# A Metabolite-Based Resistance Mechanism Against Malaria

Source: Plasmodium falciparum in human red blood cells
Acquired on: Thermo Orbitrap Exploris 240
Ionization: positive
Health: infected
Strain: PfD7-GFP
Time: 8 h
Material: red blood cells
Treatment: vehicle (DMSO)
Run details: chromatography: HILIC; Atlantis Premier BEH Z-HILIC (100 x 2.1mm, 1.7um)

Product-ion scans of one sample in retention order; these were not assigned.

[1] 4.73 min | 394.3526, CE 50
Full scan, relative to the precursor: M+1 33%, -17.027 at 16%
56.7028, 75
92.7202, 77
94.8058, 82
136.3773, 100

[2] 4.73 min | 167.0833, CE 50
94.0733, 2
104.0574, 9
108.0525, 3
120.0807, 13
121.0842, 100
132.0527, 2

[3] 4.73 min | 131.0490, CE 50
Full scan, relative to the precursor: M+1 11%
46.9545, 9
78.1006, 10
86.0964, 27
103.0540, 100

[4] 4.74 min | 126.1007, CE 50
51.9274, 2
93.0870, 2
99.0898, 6
109.0743, 36
126.1008, 100

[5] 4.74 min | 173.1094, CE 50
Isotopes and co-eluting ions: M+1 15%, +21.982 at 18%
69.8205, 15
78.8642, 16
94.8437, 22
110.0791, 21
126.1011, 55
127.1050, 100
159.4835, 15
160.5507, 19

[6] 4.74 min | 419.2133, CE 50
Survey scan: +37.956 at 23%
51.2755, 67
59.7148, 66
67.6123, 69
72.0807, 100
79.0428, 66
135.4671, 74
138.6794, 60
234.2975, 73

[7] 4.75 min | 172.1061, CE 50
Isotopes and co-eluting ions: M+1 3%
109.0743, 10
113.0694, 2
126.1009, 100
137.0692, 2
172.1065, 3

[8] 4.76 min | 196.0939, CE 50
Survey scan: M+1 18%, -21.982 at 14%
45.0447, 100
57.1165, 55
61.1099, 61
77.7072, 60
136.5386, 69
152.0568, 81

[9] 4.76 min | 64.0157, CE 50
43.7484, 82
44.3745, 79
45.5609, 100
50.4204, 83
60.7912, 86

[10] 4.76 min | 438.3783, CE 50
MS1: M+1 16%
89.0595, 100
105.9304, 60
131.9738, 56
133.0857, 62
180.1253, 54
336.7246, 54
340.8228, 58

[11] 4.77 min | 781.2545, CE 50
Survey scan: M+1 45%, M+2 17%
81.9563, 2
220.0236, 2
482.1203, 5
483.1294, 12
497.1410, 30
498.1497, 45
557.1628, 67
616.1761, 100
657.2018, 2

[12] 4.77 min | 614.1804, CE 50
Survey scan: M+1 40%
89.9078, 6
206.7942, 6
480.1275, 13
481.1301, 15
495.1461, 59
496.1542, 93
555.1675, 98
614.1790, 100
